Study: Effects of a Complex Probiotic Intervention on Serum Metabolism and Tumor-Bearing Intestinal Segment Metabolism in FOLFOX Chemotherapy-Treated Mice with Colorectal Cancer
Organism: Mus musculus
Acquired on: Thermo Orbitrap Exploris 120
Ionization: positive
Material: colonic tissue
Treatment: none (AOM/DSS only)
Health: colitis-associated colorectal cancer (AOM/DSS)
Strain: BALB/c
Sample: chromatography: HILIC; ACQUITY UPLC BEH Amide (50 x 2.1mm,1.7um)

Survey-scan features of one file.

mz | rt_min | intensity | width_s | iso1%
574.718 | 3.03 | 3.6e5 | 4 | -
276.850 | 3.03 | 3.6e5 | 3 | -
536.763 | 3.03 | 3.5e5 | 5 | -
572.882 | 3.03 | 3.4e5 | 4 | -
388.860 | 3.03 | 3.3e5 | 3 | -
454.832 | 3.03 | 3.3e5 | 3 | -
237.891 | 3.03 | 3.3e5 | 3 | -
220.941 | 3.03 | 3.3e5 | 4 | -
246.156 | 3.03 | 3.2e5 | 3 | -
376.806 | 3.03 | 3.0e5 | 3 | -
112.895 | 3.03 | 3.0e5 | 5 | -
336.852 | 3.03 | 2.9e5 | 3 | -
166.950 | 3.03 | 2.8e5 | 4 | -
772.652 | 3.03 | 2.7e5 | 3 | -
122.924 | 3.03 | 2.7e5 | 4 | -
394.904 | 3.03 | 2.6e5 | 5 | -
612.817 | 3.03 | 2.6e5 | 8 | -
526.772 | 3.03 | 2.5e5 | 3 | -
512.719 | 3.03 | 2.4e5 | 3 | -
194.905 | 3.03 | 2.3e5 | 3 | -
98.926 | 3.03 | 2.3e5 | 4 | -
614.814 | 3.03 | 2.2e5 | 4 | -
318.878 | 3.03 | 2.1e5 | 3 | -
375.802 | 3.03 | 2.0e5 | 4 | -
334.814 | 3.03 | 2.0e5 | 3 | -
468.730 | 3.03 | 1.9e5 | 3 | -
550.676 | 3.03 | 1.8e5 | 4 | -
416.761 | 3.03 | 1.8e5 | 3 | -
810.609 | 3.03 | 1.8e5 | 3 | -
710.794 | 3.03 | 1.7e5 | 4 | -
142.045 | 3.03 | 1.7e5 | 4 | -
612.674 | 3.03 | 1.7e5 | 5 | -
220.901 | 3.03 | 1.5e5 | 3 | -
277.104 | 3.03 | 1.4e5 | 8 | -
712.631 | 3.03 | 1.3e5 | 4 | -
475.760 | 3.03 | 1.3e5 | 9 | -
358.853 | 3.03 | 1.2e5 | 4 | -
836.632 | 3.03 | 1.2e5 | 6 | -
742.652 | 3.03 | 1.1e5 | 3 | -
418.740 | 3.03 | 1.1e5 | 7 | -
538.764 | 3.03 | 1.1e5 | 3 | -
448.872 | 3.03 | 1.0e5 | 8 | -
150.919 | 3.03 | 1.0e5 | 4 | -
414.743 | 3.04 | 1.4e6 | 7 | -
376.787 | 3.04 | 1.1e6 | 7 | -
452.699 | 3.04 | 4.3e5 | 7 | -
378.786 | 3.04 | 3.6e5 | 6 | -
138.919 | 3.04 | 3.5e5 | 6 | -
774.631 | 3.04 | 3.3e5 | 5 | 40
338.832 | 3.04 | 3.0e5 | 6 | -
876.569 | 3.04 | 2.8e5 | 7 | 44
740.653 | 3.04 | 2.7e5 | 8 | -
182.888 | 3.04 | 2.6e5 | 3 | -
812.589 | 3.04 | 2.0e5 | 3 | -
736.674 | 3.04 | 1.9e5 | 7 | -
874.590 | 3.04 | 1.8e5 | 4 | -
79.990 | 3.04 | 1.6e5 | 6 | -
680.651 | 3.04 | 1.5e5 | 8 | -
374.750 | 3.04 | 1.5e5 | 8 | -
224.821 | 3.04 | 1.4e5 | 3 | -
814.570 | 3.04 | 1.3e5 | 7 | -
436.809 | 3.04 | 1.3e5 | 3 | -
480.740 | 3.04 | 1.3e5 | 6 | -
236.838 | 3.04 | 1.2e5 | 4 | -
552.654 | 3.04 | 1.2e5 | 7 | -
716.610 | 3.04 | 1.2e5 | 4 | -
816.565 | 3.04 | 1.2e5 | 7 | -
912.549 | 3.04 | 1.1e5 | 4 | -
184.885 | 3.04 | 1.1e5 | 3 | -
321.131 | 3.04 | 1.1e5 | 7 | -
398.788 | 3.04 | 1.0e5 | 9 | -
279.825 | 3.04 | 9.5e4 | 13 | -
476.744 | 3.06 | 1.4e6 | 7 | -
638.699 | 3.06 | 1.3e6 | 8 | -
86.909 | 3.06 | 1.2e6 | 5 | -
276.831 | 3.06 | 9.0e5 | 6 | -
576.699 | 3.06 | 8.2e5 | 7 | -
373.132 | 3.06 | 7.3e5 | 3 | 20
676.653 | 3.06 | 7.2e5 | 7 | -
640.698 | 3.06 | 7.2e5 | 8 | -
416.742 | 3.06 | 6.1e5 | 7 | -
514.699 | 3.06 | 5.8e5 | 8 | -
478.742 | 3.06 | 5.6e5 | 8 | -
678.652 | 3.06 | 4.6e5 | 8 | -
578.698 | 3.06 | 4.4e5 | 8 | -
776.611 | 3.06 | 3.6e5 | 7 | 44
318.783 | 3.06 | 3.6e5 | 8 | -
538.742 | 3.06 | 3.3e5 | 7 | -
738.654 | 3.06 | 3.2e5 | 7 | -
516.697 | 3.06 | 3.0e5 | 8 | -
278.829 | 3.06 | 3.0e5 | 6 | -
838.613 | 3.06 | 2.6e5 | 7 | -
438.788 | 3.06 | 2.5e5 | 7 | -
222.823 | 3.06 | 2.5e5 | 4 | -
614.653 | 3.06 | 2.4e5 | 7 | 32
840.611 | 3.06 | 2.3e5 | 7 | -
454.697 | 3.06 | 2.2e5 | 7 | -
642.697 | 3.06 | 1.9e5 | 8 | -
540.741 | 3.06 | 1.8e5 | 7 | -
334.919 | 3.06 | 1.5e5 | 17 | -
580.696 | 3.06 | 1.2e5 | 7 | -
714.611 | 3.06 | 1.2e5 | 6 | -
516.838 | 3.06 | 1.1e5 | 9 | -
976.534 | 3.06 | 1.1e5 | 6 | -
518.696 | 3.06 | 9.8e4 | 5 | -
978.523 | 3.06 | 9.7e4 | 6 | -
780.609 | 3.06 | 9.2e4 | 7 | -
120.097 | 3.07 | 4.1e5 | 6 | -
577.694 | 3.07 | 1.7e5 | 9 | -
140.093 | 3.07 | 1.1e5 | 16 | -
233.078 | 3.07 | 1.0e5 | 9 | -
174.123 | 3.08 | 6.2e5 | 5 | -
87.066 | 3.08 | 1.9e5 | 7 | -
232.001 | 3.08 | 1.8e5 | 5 | -
227.139 | 3.08 | 1.1e5 | 3 | -
156.149 | 3.09 | 5.2e5 | 26 | -
161.092 | 3.09 | 3.2e5 | 3 | -
277.826 | 3.09 | 2.9e5 | 14 | -
147.168 | 3.09 | 2.8e5 | 17 | -
255.145 | 3.09 | 2.5e5 | 15 | -
101.071 | 3.09 | 1.5e5 | 15 | -
129.138 | 3.09 | 1.4e5 | 15 | -
162.112 | 3.10 | 1.7e6 | 3 | -
300.811 | 3.10 | 2.7e5 | 14 | -
188.128 | 3.10 | 2.6e5 | 6 | -
262.165 | 3.10 | 2.3e5 | 3 | -
498.725 | 3.10 | 1.3e5 | 7 | -
177.138 | 3.10 | 9.9e4 | 14 | -
298.813 | 3.11 | 1.0e6 | 14 | -
286.105 | 3.11 | 7.7e5 | 3 | -
415.738 | 3.11 | 5.5e5 | 11 | -
333.793 | 3.11 | 5.1e5 | 11 | -
260.171 | 3.11 | 4.7e5 | 7 | -
354.780 | 3.11 | 3.8e5 | 10 | -
477.738 | 3.11 | 3.5e5 | 11 | -
639.695 | 3.11 | 3.1e5 | 9 | -
396.790 | 3.11 | 2.5e5 | 11 | -
677.650 | 3.11 | 2.2e5 | 9 | -
417.736 | 3.11 | 2.1e5 | 10 | -
622.725 | 3.11 | 2.0e5 | 9 | 55
641.694 | 3.11 | 2.0e5 | 9 | -
660.680 | 3.11 | 2.0e5 | 9 | 61
679.650 | 3.11 | 1.6e5 | 8 | -
356.778 | 3.11 | 1.4e5 | 12 | -
460.769 | 3.11 | 1.3e5 | 10 | -
191.102 | 3.11 | 1.3e5 | 3 | -
739.652 | 3.11 | 1.3e5 | 9 | -
579.693 | 3.11 | 1.3e5 | 9 | -
760.638 | 3.11 | 1.0e5 | 9 | -
879.564 | 3.11 | 1.0e5 | 8 | -
335.791 | 3.12 | 2.1e5 | 11 | -
377.783 | 3.12 | 2.0e5 | 12 | -
398.769 | 3.12 | 2.0e5 | 10 | -
399.765 | 3.12 | 1.8e5 | 9 | -
229.154 | 3.12 | 1.6e5 | 15 | -
526.431 | 3.12 | 9.2e4 | 12 | -
658.702 | 3.12 | 9.1e4 | 9 | -
151.144 | 3.13 | 1.2e6 | 3 | -
218.138 | 3.13 | 1.2e6 | 3 | 11
114.031 | 3.13 | 3.8e5 | 3 | -
274.151 | 3.13 | 2.1e5 | 4 | -
197.879 | 3.13 | 1.3e5 | 13 | -
227.223 | 3.13 | 1.0e5 | 19 | -
168.251 | 3.15 | 1.6e6 | 3 | -
123.088 | 3.15 | 7.7e5 | 3 | -
159.194 | 3.15 | 6.5e5 | 3 | -
195.881 | 3.15 | 5.0e5 | 15 | -
145.108 | 3.15 | 2.5e5 | 22 | -
185.998 | 3.15 | 1.4e5 | 3 | -
296.832 | 3.15 | 1.3e5 | 6 | -
120.011 | 3.15 | 1.3e5 | 9 | -
149.042 | 3.15 | 1.2e5 | 5 | -
85.135 | 3.16 | 6.6e5 | 3 | -
83.120 | 3.16 | 5.0e5 | 3 | -
85.135 | 3.16 | 4.4e5 | 3 | -
146.027 | 3.16 | 2.2e5 | 3 | -
85.137 | 3.16 | 1.5e5 | 3 | -
378.777 | 3.16 | 1.0e5 | 6 | -
146.081 | 3.17 | 6.3e5 | 5 | -
216.868 | 3.17 | 3.8e5 | 14 | -
131.118 | 3.17 | 3.3e5 | 7 | -
177.087 | 3.17 | 2.9e5 | 3 | -
259.140 | 3.17 | 1.9e5 | 5 | -
127.123 | 3.18 | 6.6e5 | 16 | -
196.097 | 3.18 | 4.4e5 | 4 | -
127.050 | 3.18 | 2.2e5 | 11 | -
186.112 | 3.18 | 2.0e5 | 4 | -
317.819 | 3.18 | 1.9e5 | 9 | -
226.129 | 3.18 | 1.5e5 | 4 | -
302.218 | 3.18 | 1.4e5 | 4 | -
379.904 | 3.18 | 1.1e5 | 9 | -
202.118 | 3.18 | 1.0e5 | 13 | -
218.865 | 3.18 | 9.8e4 | 12 | -
477.881 | 3.18 | 9.2e4 | 10 | -
160.097 | 3.19 | 1.5e6 | 6 | 8
142.086 | 3.19 | 1.6e5 | 15 | -
261.853 | 3.19 | 1.1e5 | 9 | -
156.113 | 3.19 | 1.0e5 | 15 | -
87.055 | 3.19 | 9.9e4 | 14 | -
114.091 | 3.19 | 9.3e4 | 10 | -
70.065 | 3.20 | 1.3e6 | 11 | 6
75.055 | 3.20 | 8.4e5 | 15 | -
283.062 | 3.20 | 4.7e5 | 3 | -
129.113 | 3.20 | 3.7e5 | 17 | -
184.090 | 3.20 | 3.6e5 | 4 | 16
282.839 | 3.20 | 2.5e5 | 9 | -
201.117 | 3.20 | 2.1e5 | 3 | -
194.117 | 3.20 | 1.7e5 | 11 | -
157.097 | 3.20 | 1.6e5 | 7 | -
259.038 | 3.20 | 1.6e5 | 8 | -
212.852 | 3.20 | 1.5e5 | 17 | -
100.075 | 3.20 | 1.5e5 | 13 | -
458.932 | 3.20 | 1.3e5 | 11 | -
195.076 | 3.20 | 1.3e5 | 4 | -
369.987 | 3.20 | 1.2e5 | 7 | -
228.080 | 3.20 | 1.2e5 | 3 | -
141.066 | 3.20 | 1.2e5 | 15 | -
120.066 | 3.20 | 1.2e5 | 15 | -
174.112 | 3.20 | 1.2e5 | 15 | -
172.152 | 3.20 | 1.1e5 | 18 | -
145.097 | 3.20 | 1.0e5 | 15 | -
128.143 | 3.20 | 9.8e4 | 14 | -
338.806 | 3.20 | 9.5e4 | 8 | -
383.791 | 3.20 | 9.0e4 | 7 | -
143.081 | 3.22 | 1.0e6 | 4 | -
84.081 | 3.22 | 4.7e5 | 16 | -
360.955 | 3.22 | 3.3e5 | 9 | 21
172.071 | 3.22 | 2.9e5 | 4 | -
276.065 | 3.22 | 2.8e5 | 7 | -
317.193 | 3.22 | 2.8e5 | 8 | -
332.031 | 3.22 | 2.7e5 | 7 | -
240.866 | 3.22 | 1.7e5 | 9 | -
294.181 | 3.22 | 1.5e5 | 4 | -
199.119 | 3.22 | 1.5e5 | 7 | -
329.182 | 3.22 | 1.2e5 | 3 | -
141.138 | 3.22 | 9.2e4 | 15 | -
115.086 | 3.22 | 9.2e4 | 14 | -
74.096 | 3.23 | 1.2e6 | 15 | 5
104.070 | 3.23 | 6.3e5 | 7 | -
160.108 | 3.23 | 2.2e5 | 6 | -
277.049 | 3.23 | 1.7e5 | 8 | -
179.907 | 3.23 | 1.7e5 | 9 | -
188.103 | 3.23 | 1.6e5 | 5 | -
88.087 | 3.23 | 1.4e5 | 21 | -
165.102 | 3.23 | 1.3e5 | 13 | -
170.129 | 3.23 | 1.2e5 | 19 | -
139.123 | 3.23 | 9.2e4 | 14 | -
290.269 | 3.23 | 9.1e4 | 15 | -
147.076 | 3.24 | 1.1e6 | 4 | -
230.186 | 3.24 | 9.0e5 | 5 | 12
271.912 | 3.24 | 5.3e5 | 3 | -
109.076 | 3.24 | 4.5e5 | 7 | -
88.112 | 3.24 | 4.4e5 | 15 | -
255.938 | 3.24 | 3.4e5 | 3 | -
106.086 | 3.24 | 2.5e5 | 11 | -
293.894 | 3.24 | 2.3e5 | 3 | -
216.123 | 3.24 | 2.2e5 | 3 | -
245.160 | 3.24 | 2.2e5 | 4 | -
309.868 | 3.24 | 2.1e5 | 3 | -
111.055 | 3.24 | 1.9e5 | 14 | -
111.091 | 3.24 | 1.7e5 | 19 | -
125.071 | 3.24 | 1.4e5 | 13 | -
85.076 | 3.24 | 1.2e5 | 19 | -
174.160 | 3.24 | 1.2e5 | 14 | -
242.150 | 3.24 | 9.9e4 | 4 | -
112.087 | 3.25 | 1.3e6 | 16 | -
97.076 | 3.25 | 6.7e5 | 16 | -
144.982 | 3.25 | 6.5e5 | 10 | -
122.081 | 3.25 | 3.5e5 | 9 | -
262.977 | 3.25 | 3.4e5 | 6 | -
146.980 | 3.25 | 3.1e5 | 11 | -
140.118 | 3.25 | 2.8e5 | 11 | -
117.102 | 3.25 | 2.7e5 | 12 | -
148.060 | 3.25 | 2.5e5 | 9 | -
136.062 | 3.25 | 2.3e5 | 9 | -
129.066 | 3.25 | 2.1e5 | 5 | -
179.118 | 3.25 | 2.1e5 | 14 | -
216.134 | 3.25 | 2.0e5 | 12 | -
88.076 | 3.25 | 2.0e5 | 11 | -
89.034 | 3.25 | 1.7e5 | 10 | -
89.071 | 3.25 | 1.6e5 | 14 | -
120.081 | 3.25 | 1.4e5 | 13 | -
182.081 | 3.25 | 1.3e5 | 9 | -
315.177 | 3.25 | 1.2e5 | 3 | -
117.066 | 3.25 | 1.2e5 | 9 | -
276.195 | 3.25 | 1.1e5 | 8 | -
196.878 | 3.25 | 9.8e4 | 7 | -
164.037 | 3.25 | 9.2e4 | 7 | -
146.056 | 3.25 | 9.0e4 | 3 | -
292.175 | 3.27 | 4.8e5 | 4 | -
123.941 | 3.27 | 2.6e5 | 6 | -
170.117 | 3.27 | 2.0e5 | 11 | -
215.139 | 3.27 | 1.8e5 | 14 | -
159.113 | 3.27 | 1.0e5 | 15 | -
316.057 | 3.27 | 1.0e5 | 7 | -
224.892 | 3.27 | 9.7e4 | 5 | -
239.149 | 3.27 | 9.2e4 | 10 | -
184.003 | 3.27 | 9.1e4 | 5 | -
148.097 | 3.28 | 1.7e6 | 7 | 7
173.103 | 3.28 | 1.3e6 | 7 | 7
78.956 | 3.28 | 6.4e5 | 11 | -
128.070 | 3.28 | 6.2e5 | 7 | -
152.070 | 3.28 | 3.7e5 | 13 | -
288.203 | 3.28 | 3.6e5 | 5 | -
156.077 | 3.28 | 3.5e5 | 7 | -
147.113 | 3.28 | 2.9e5 | 11 | -
213.123 | 3.28 | 2.5e5 | 7 | -
258.145 | 3.28 | 2.4e5 | 4 | -
182.092 | 3.28 | 2.4e5 | 4 | -
198.124 | 3.28 | 2.2e5 | 14 | -
163.050 | 3.28 | 1.9e5 | 9 | -
165.065 | 3.28 | 1.8e5 | 9 | -
145.133 | 3.28 | 1.8e5 | 9 | -
130.159 | 3.28 | 1.7e5 | 15 | -
74.060 | 3.28 | 1.7e5 | 11 | -
228.195 | 3.28 | 1.4e5 | 8 | -
114.055 | 3.28 | 1.4e5 | 8 | -
74.071 | 3.28 | 1.2e5 | 15 | -
407.228 | 3.28 | 1.1e5 | 3 | -
100.112 | 3.28 | 1.1e5 | 10 | -
118.061 | 3.28 | 1.0e5 | 4 | -
226.180 | 3.28 | 1.0e5 | 8 | -
144.927 | 3.29 | 1.8e6 | 3 | -
72.081 | 3.29 | 1.6e6 | 9 | 5
89.107 | 3.29 | 1.2e6 | 11 | 4
203.150 | 3.29 | 9.8e5 | 5 | -
91.058 | 3.29 | 8.6e5 | 3 | -
107.967 | 3.29 | 7.0e5 | 3 | -
232.165 | 3.29 | 6.6e5 | 3 | -
206.102 | 3.29 | 5.9e5 | 4 | -
157.083 | 3.29 | 5.7e5 | 3 | -
276.166 | 3.29 | 4.0e5 | 4 | -
142.134 | 3.29 | 3.7e5 | 10 | -
266.865 | 3.29 | 3.2e5 | 3 | -
206.152 | 3.29 | 2.9e5 | 13 | 26
177.087 | 3.29 | 2.9e5 | 2 | -
103.050 | 3.29 | 2.5e5 | 4 | -
103.123 | 3.29 | 2.3e5 | 2 | -
125.107 | 3.29 | 2.2e5 | 15 | -
230.113 | 3.29 | 2.0e5 | 3 | -
180.978 | 3.29 | 1.9e5 | 6 | -
203.085 | 3.29 | 1.7e5 | 3 | -
86.060 | 3.29 | 1.7e5 | 6 | -
269.160 | 3.29 | 1.5e5 | 15 | -
298.187 | 3.29 | 1.3e5 | 4 | -
189.159 | 3.29 | 1.3e5 | 6 | -
146.925 | 3.29 | 1.2e5 | 3 | -
128.082 | 3.29 | 1.0e5 | 12 | -
155.118 | 3.29 | 1.0e5 | 15 | -
357.224 | 3.29 | 9.5e4 | 3 | -
84.064 | 3.29 | 9.5e4 | 15 | -
189.134 | 3.29 | 9.5e4 | 4 | -
250.891 | 3.30 | 9.5e5 | 3 | -
247.057 | 3.30 | 8.7e5 | 3 | -
345.947 | 3.30 | 7.3e5 | 3 | -
279.975 | 3.30 | 5.9e5 | 3 | -
184.920 | 3.30 | 5.0e5 | 3 | -
321.986 | 3.30 | 4.1e5 | 4 | -
203.139 | 3.30 | 3.6e5 | 2 | -
361.978 | 3.30 | 3.5e5 | 3 | -
266.923 | 3.30 | 3.0e5 | 3 | -
189.970 | 3.30 | 2.2e5 | 3 | -
229.962 | 3.30 | 1.8e5 | 5 | -
334.874 | 3.30 | 1.3e5 | 5 | -
131.081 | 3.30 | 1.1e5 | 11 | -
155.081 | 3.30 | 1.1e5 | 13 | -
208.156 | 3.30 | 1.1e5 | 15 | -
290.884 | 3.31 | 8.0e5 | 3 | -
356.856 | 3.31 | 4.3e5 | 15 | -
224.128 | 3.31 | 1.2e5 | 7 | -
259.249 | 3.31 | 1.0e5 | 21 | -
252.928 | 3.32 | 3.9e5 | 9 | -
242.961 | 3.32 | 1.4e5 | 5 | -
217.104 | 3.32 | 1.2e5 | 4 | -
275.277 | 3.32 | 9.6e4 | 17 | -
364.008 | 3.34 | 1.7e6 | 3 | -
329.092 | 3.34 | 1.6e6 | 3 | -
298.036 | 3.34 | 1.5e6 | 3 | -
433.004 | 3.34 | 1.3e6 | 3 | -
449.969 | 3.34 | 1.1e6 | 3 | -
511.969 | 3.34 | 9.2e5 | 3 | -
533.951 | 3.34 | 8.4e5 | 3 | -
471.951 | 3.34 | 7.8e5 | 5 | -
404.001 | 3.34 | 7.2e5 | 3 | -
469.972 | 3.34 | 7.0e5 | 3 | -
456.965 | 3.34 | 6.8e5 | 3 | -
546.886 | 3.34 | 6.7e5 | 9 | -
480.927 | 3.34 | 6.7e5 | 8 | -
365.987 | 3.34 | 6.6e5 | 3 | -
340.046 | 3.34 | 6.5e5 | 3 | -
435.056 | 3.34 | 6.2e5 | 2 | -
679.934 | 3.34 | 6.1e5 | 4 | -
573.970 | 3.34 | 6.0e5 | 3 | -
617.934 | 3.34 | 5.9e5 | 3 | -
414.955 | 3.34 | 5.9e5 | 4 | -
134.018 | 3.34 | 5.8e5 | 5 | -
701.916 | 3.34 | 5.6e5 | 4 | -
329.007 | 3.34 | 5.5e5 | 22 | -
785.897 | 3.34 | 4.6e5 | 3 | -
524.904 | 3.34 | 3.9e5 | 9 | -
